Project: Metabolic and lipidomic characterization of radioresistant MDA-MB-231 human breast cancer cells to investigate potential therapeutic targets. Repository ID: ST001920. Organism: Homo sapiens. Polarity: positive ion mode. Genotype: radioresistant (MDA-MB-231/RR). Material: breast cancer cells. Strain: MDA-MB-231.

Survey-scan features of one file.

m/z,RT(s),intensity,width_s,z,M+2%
819.5,53,4.9e4,5,1,-
819.9,53,4.3e4,12,1,-
786.0,54,4.4e4,3,-,-
507.6,54,4.8e4,2,-,-
788.7,54,5.1e4,6,-,-
788.2,54,5.4e4,8,-,-
801.0,54,7.5e4,9,-,-
608.6,54,4.2e4,3,-,-
610.8,55,5.8e4,7,-,-
594.7,55,4.1e4,7,-,-
732.5,55,5.1e4,4,-,-
720.4,55,4.7e4,8,-,-
592.9,55,3.6e4,9,-,-
1010.4,55,4.8e4,7,-,-
818.3,55,4.3e4,9,-,-
805.3,55,3.7e4,1,-,-
1011.0,56,8.9e4,3,-,-
585.1,56,4.8e4,2,-,-
608.9,56,4.0e4,8,-,-
802.6,56,8.2e4,4,-,-
786.8,56,8.4e4,3,-,-
506.6,56,1.1e5,11,1,-
1012.2,56,8.4e4,13,1,-
720.4,56,4.4e4,6,-,-
761.9,56,4.4e4,3,-,-
804.0,56,8.0e4,13,-,-
803.1,57,9.5e4,10,-,-
595.0,57,3.8e4,6,-,-
1009.4,57,3.8e4,6,-,-
1011.0,57,9.9e4,3,-,-
802.5,57,8.0e4,8,-,-
800.7,57,7.6e4,8,-,-
585.2,57,5.5e4,8,1,-
507.6,58,4.7e4,4,1,-
1044.8,58,4.3e4,1,-,-
761.6,58,5.1e4,2,-,-
610.9,58,4.8e4,10,-,-
1009.1,58,4.0e4,2,-,-
818.5,58,5.2e4,6,-,-
611.1,58,4.3e4,3,-,-
762.0,58,3.6e4,1,-,-
760.7,58,9.1e4,2,-,-
1009.6,58,3.9e4,3,-,-
506.7,58,1.1e5,2,-,-
785.8,58,3.7e4,7,-,-
820.3,59,3.7e4,4,-,-
788.4,59,5.7e4,6,-,-
802.5,59,5.6e4,1,-,-
800.1,59,4.8e4,4,-,-
789.0,60,4.3e4,9,1,-
819.2,60,6.4e4,5,-,-
804.5,60,5.4e4,5,-,-
585.0,60,4.6e4,9,-,-
594.8,60,4.3e4,9,-,-
782.5,60,4.0e4,7,-,-
506.7,60,1.1e5,2,-,-
1009.2,60,4.2e4,4,-,-
788.2,60,6.6e4,13,-,-
608.7,60,3.6e4,5,-,-
786.3,61,5.7e4,1,-,-
1010.3,61,5.0e4,1,-,-
592.9,61,4.1e4,6,-,-
594.5,61,3.7e4,5,-,-
1010.6,61,5.7e4,7,-,-
802.2,61,5.1e4,1,-,-
732.7,61,4.6e4,1,-,-
507.7,61,3.9e4,1,-,-
800.0,61,3.9e4,7,-,-
803.2,62,1.0e5,10,-,-
758.5,62,4.2e4,14,-,-
1011.3,62,1.3e5,15,-,-
803.3,62,9.5e4,5,-,-
818.5,62,5.4e4,8,-,-
610.8,62,4.1e4,12,-,-
786.9,62,1.0e5,4,-,-
1011.5,62,1.3e5,9,-,-
802.4,62,8.4e4,19,-,-
1013.3,62,5.7e4,16,-,-
506.7,63,9.3e4,1,-,-
507.5,63,5.5e4,8,-,-
746.4,63,3.6e4,2,-,-
802.9,63,1.1e5,4,-,-
732.5,63,5.9e4,9,-,-
1010.5,63,4.5e4,6,-,-
788.5,63,6.1e4,6,-,-
820.0,63,4.1e4,5,-,-
786.8,64,1.0e5,17,-,-
761.5,64,5.8e4,9,-,-
585.4,64,4.4e4,1,-,-
758.5,64,4.2e4,11,-,-
608.5,64,3.9e4,7,-,-
803.6,64,9.9e4,4,-,-
789.1,64,3.7e4,5,-,-
595.1,64,3.6e4,2,1,-
818.9,64,6.7e4,15,-,-
1011.6,64,1.1e5,2,-,-
801.9,64,6.5e4,15,-,-
585.2,64,5.2e4,9,-,-
762.4,64,4.0e4,1,-,-
1010.8,65,8.1e4,3,-,-
594.7,65,4.8e4,9,-,-
801.0,65,8.4e4,9,-,-
819.4,66,5.0e4,2,-,-
805.0,66,4.0e4,5,-,-
1011.2,66,1.2e5,10,-,-
1011.0,66,1.0e5,1,-,-
787.4,66,8.2e4,8,-,-
760.1,66,6.5e4,1,-,-
786.1,66,4.6e4,3,-,-
1013.8,66,3.8e4,1,-,-
801.0,67,7.7e4,13,-,-
720.4,67,4.0e4,8,-,-
761.2,67,5.1e4,4,-,-
746.5,67,4.2e4,5,-,-
592.8,67,3.8e4,7,-,-
799.8,67,3.9e4,7,-,-
800.5,67,6.5e4,7,-,-
732.5,67,6.5e4,4,-,-
506.6,68,1.1e5,13,-,-
585.2,68,5.6e4,6,1,-
758.7,68,3.8e4,1,-,-
1010.9,68,8.2e4,2,-,-
817.0,68,3.6e4,20,-,-
1012.6,68,8.2e4,2,-,-
732.5,68,5.7e4,9,-,-
818.7,68,6.0e4,9,1,-
507.6,68,4.5e4,6,-,-
594.9,68,3.9e4,2,-,-
804.3,68,7.0e4,6,1,-
758.6,68,4.1e4,7,-,-
819.1,69,7.5e4,12,-,-
802.9,69,9.7e4,10,-,-
760.9,69,7.7e4,1,-,-
1010.3,69,4.4e4,7,-,-
611.0,69,4.0e4,7,-,-
800.8,69,8.1e4,7,-,-
585.4,69,3.9e4,2,-,-
802.9,69,1.1e5,19,-,-
788.3,69,5.5e4,8,-,-
627.1,69,3.6e4,9,-,-
761.4,70,5.2e4,5,1,-
816.7,70,4.6e4,1,1,-
594.9,70,4.2e4,14,-,-
804.7,70,3.8e4,6,-,-
786.2,70,6.6e4,4,-,-
507.6,70,5.4e4,6,-,-
608.9,70,3.7e4,10,-,-
815.0,70,3.7e4,4,1,-
760.5,70,1.1e5,4,-,-
610.3,71,4.4e4,6,-,-
608.5,71,3.7e4,6,-,-
787.3,71,9.2e4,22,-,-
820.2,71,3.8e4,6,-,-
720.4,71,3.9e4,6,-,-
819.5,71,5.1e4,10,-,-
786.6,72,1.0e5,17,-,-
1010.9,72,9.5e4,3,-,-
895.3,72,3.6e4,4,-,-
1009.3,72,4.5e4,6,-,-
804.0,72,6.3e4,7,-,-
610.9,72,4.0e4,5,-,-
734.6,72,3.7e4,8,-,-
824.8,72,3.6e4,3,1,-
1012.3,72,9.0e4,11,1,-
1013.3,72,5.4e4,11,-,-
758.6,72,4.1e4,12,-,-
1012.3,73,9.1e4,8,1,-
760.5,73,1.1e5,2,-,-
802.8,73,9.7e4,1,1,-
800.8,73,8.8e4,5,-,-
732.6,73,5.7e4,8,-,-
787.8,73,6.9e4,12,-,-
801.2,73,9.6e4,10,-,-
1014.2,73,3.7e4,6,1,-
761.4,73,6.3e4,7,1,-
1010.4,73,4.6e4,4,-,-
585.1,74,5.3e4,7,-,-
788.7,74,4.8e4,6,-,-
810.2,74,4.0e4,2,-,-
788.2,74,5.9e4,9,-,-
800.3,74,3.8e4,1,-,-
608.9,74,4.4e4,12,-,-
1011.3,74,1.3e5,9,-,-
611.0,74,4.2e4,3,-,-
579.0,74,3.7e4,5,-,-
820.0,75,3.9e4,9,-,-
761.1,75,4.2e4,1,-,-
785.9,75,4.0e4,1,-,-
802.4,75,1.0e5,10,-,-
803.4,75,9.3e4,5,-,-
788.8,75,4.8e4,2,-,-
800.1,75,3.9e4,1,-,-
761.5,75,6.3e4,6,-,-
720.3,75,4.1e4,5,-,-
610.6,76,3.7e4,1,-,-
592.8,76,3.7e4,13,-,-
594.7,76,4.4e4,9,-,-
1012.6,76,7.6e4,2,-,-
786.1,76,5.3e4,1,-,-
758.5,76,4.1e4,5,-,-
760.1,76,6.1e4,1,-,-
720.3,76,4.0e4,8,-,-
800.3,76,4.3e4,2,-,-
1010.0,77,4.3e4,8,-,-
819.0,77,6.5e4,6,-,-
787.1,77,8.7e4,2,-,-
507.6,77,5.1e4,5,-,-
1010.4,77,4.8e4,1,-,-
805.0,77,4.3e4,2,1,-
760.5,77,1.0e5,5,-,-
787.7,77,6.3e4,2,-,-
585.4,77,4.3e4,3,-,-
758.6,77,4.1e4,8,1,-
800.7,78,8.3e4,10,-,-
610.6,78,4.9e4,10,-,-
595.1,78,3.7e4,3,-,-
506.6,78,1.0e5,4,-,-
789.2,78,4.6e4,9,-,-
1011.7,78,1.1e5,3,-,-
800.5,78,7.1e4,1,-,-
820.1,78,4.0e4,11,-,-
760.5,78,1.1e5,4,-,-
818.7,78,5.9e4,3,-,-
608.8,78,3.9e4,11,-,-
584.9,78,3.7e4,2,-,-
786.8,78,9.9e4,19,-,-
585.1,79,7.0e4,5,-,-
789.1,79,3.9e4,8,-,-
1011.4,79,1.3e5,10,1,-
1012.1,79,8.9e4,10,-,-
817.2,79,4.5e4,2,-,-
802.8,79,9.2e4,5,1,-
800.9,79,8.3e4,16,-,-
758.5,79,3.8e4,8,-,-
788.0,79,6.0e4,9,-,-
610.9,80,4.2e4,16,1,-
820.0,80,5.1e4,8,-,-
760.5,81,1.0e5,5,1,-
732.5,81,6.0e4,2,-,-
720.4,81,4.0e4,8,-,-
732.9,81,4.0e4,1,-,-
1009.2,81,3.6e4,7,-,-
801.1,81,7.8e4,4,-,-
788.7,81,4.7e4,5,-,-
594.9,81,4.2e4,8,-,-
507.7,81,4.5e4,1,-,-
1011.2,82,1.2e5,4,-,-
761.4,82,5.3e4,8,-,-
819.3,82,6.1e4,6,-,-
804.3,82,5.8e4,12,-,-
507.1,82,4.5e4,1,-,-
1010.4,82,5.0e4,8,-,-
761.1,82,4.1e4,2,-,-
594.7,82,4.0e4,7,-,-
803.4,82,9.1e4,4,-,-
758.6,82,4.4e4,2,-,-
507.6,83,4.9e4,5,-,-
818.9,83,6.1e4,14,-,-
592.8,83,3.6e4,7,-,-
507.5,83,4.4e4,1,-,-
732.5,83,5.5e4,6,-,-
818.6,83,5.0e4,5,-,-
1012.4,84,9.3e4,5,-,-
798.7,84,3.7e4,4,-,-
803.0,84,1.1e5,11,-,-
787.2,84,8.7e4,6,-,-
579.0,84,3.9e4,3,-,-
782.5,84,3.8e4,4,1,-
788.2,84,5.7e4,11,-,-
760.5,85,9.9e4,4,1,-
585.5,85,4.0e4,1,1,-
762.1,85,3.6e4,6,1,-
802.5,85,7.1e4,1,-,-
507.6,85,4.6e4,5,-,-
784.7,85,3.8e4,11,-,-
788.3,85,5.3e4,4,-,-
610.8,85,4.3e4,9,-,-
608.4,85,3.8e4,4,-,-
1011.4,85,1.5e5,7,1,-
608.9,85,4.3e4,7,-,-
804.9,85,4.1e4,7,-,-
746.5,85,3.6e4,6,-,-
801.2,85,8.2e4,5,-,-
585.1,85,6.9e4,9,-,-
1009.3,85,4.0e4,6,-,-
819.1,85,6.5e4,8,1,-
816.6,85,4.0e4,11,-,-
758.6,86,4.8e4,5,-,-
786.0,86,4.3e4,4,-,-
818.4,86,4.9e4,3,-,-
610.8,86,4.2e4,6,-,-
803.7,86,6.4e4,2,-,-
787.3,86,8.2e4,3,-,-
804.2,86,6.1e4,2,-,-
507.7,86,4.8e4,2,-,-
1010.8,86,1.0e5,5,-,-
800.0,86,4.0e4,3,-,-
1011.6,86,1.2e5,3,-,-
1013.7,86,4.9e4,1,-,-
594.8,86,4.5e4,17,-,-
609.2,87,3.9e4,8,-,-
594.3,87,3.9e4,14,-,-
786.9,87,1.0e5,22,-,-
761.4,87,5.5e4,5,-,-
1010.4,87,4.4e4,2,-,-
800.3,87,4.5e4,2,-,-
787.9,88,5.5e4,1,-,-
506.6,88,1.1e5,12,-,-
610.0,88,3.9e4,12,-,-
720.4,88,3.9e4,5,-,-
1037.1,88,3.8e4,1,-,-
760.5,88,1.2e5,4,-,-
1012.3,88,1.1e5,15,-,-
732.6,88,5.9e4,4,1,-
801.6,88,5.2e4,5,-,-
758.6,88,4.2e4,7,-,-
609.0,88,4.0e4,12,-,-
803.2,88,1.1e5,5,-,-
507.6,89,4.3e4,2,-,-
804.1,89,6.2e4,8,-,-
1013.1,89,6.0e4,11,-,-
782.5,89,4.0e4,7,-,-
788.7,89,4.1e4,1,-,-
802.6,89,8.5e4,2,-,-
1013.3,89,5.5e4,5,-,-
784.6,89,4.5e4,6,1,-
787.1,90,1.2e5,2,-,-
787.1,90,9.9e4,7,-,-
895.7,90,3.8e4,5,-,-
506.6,90,9.8e4,4,-,-
800.7,90,8.0e4,3,-,-
761.5,90,6.1e4,7,-,-
732.5,90,5.5e4,4,-,-
760.5,90,1.0e5,5,-,-
803.2,90,8.9e4,3,-,-
578.6,90,4.4e4,15,-,-
800.9,91,7.7e4,3,-,-
819.1,91,7.0e4,9,-,-
610.9,91,4.4e4,19,-,-
1011.2,91,1.3e5,9,-,-
507.8,91,4.1e4,1,-,-
585.1,91,5.1e4,8,-,-
802.5,91,8.9e4,7,-,-
1013.3,91,7.7e4,8,-,-
819.3,91,5.8e4,2,-,-
610.6,91,4.3e4,8,-,-
1010.9,91,9.3e4,2,-,-
803.8,91,7.5e4,9,-,-
788.9,91,4.3e4,7,-,-
734.5,91,3.7e4,4,-,-
1011.6,91,1.1e5,3,-,-
760.6,91,1.0e5,3,-,-
595.0,91,4.6e4,8,-,-
507.6,91,4.5e4,3,-,-
593.1,92,3.6e4,4,-,-
1009.3,92,4.1e4,10,-,-
1010.5,92,7.0e4,1,-,-
787.6,92,8.5e4,8,-,-
819.7,92,4.2e4,6,-,-
896.3,92,4.0e4,1,-,-
1012.3,92,1.0e5,11,-,-
758.5,92,4.9e4,9,-,-
800.7,93,7.4e4,5,-,-
818.9,93,6.6e4,10,-,-
817.0,93,3.6e4,5,-,-
788.4,93,6.1e4,11,-,-
789.0,93,3.7e4,3,1,-
609.3,93,3.6e4,2,-,-
733.5,93,3.6e4,5,-,-
578.7,93,4.4e4,6,-,-
784.7,94,4.1e4,8,-,-
802.0,94,5.6e4,1,-,-
506.6,94,1.0e5,3,-,-
803.8,94,5.9e4,2,-,-
762.0,94,4.4e4,2,-,-
592.7,94,3.9e4,8,-,-
730.4,94,3.6e4,1,-,-
760.5,94,1.1e5,2,-,-
585.1,94,6.4e4,7,-,-
610.3,94,4.1e4,10,-,-
803.5,94,8.5e4,3,-,-
788.0,94,6.4e4,5,-,-
1013.5,94,5.4e4,1,1,-
761.5,95,6.0e4,9,-,-
802.7,95,9.9e4,3,-,-
818.3,95,4.7e4,2,-,-
1012.6,95,7.3e4,1,-,-
507.6,95,4.1e4,3,-,-
608.8,95,3.7e4,11,-,-
761.1,95,7.0e4,1,1,-
507.6,95,4.9e4,3,-,-
818.5,96,5.3e4,9,-,-
800.7,96,7.2e4,7,-,-
787.0,96,1.0e5,11,-,-
1012.8,96,5.5e4,2,-,-
506.6,96,1.1e5,4,-,-
801.4,96,6.2e4,4,-,-
1010.8,96,6.0e4,1,-,-
785.9,96,4.0e4,5,-,-
803.1,96,1.2e5,4,-,-
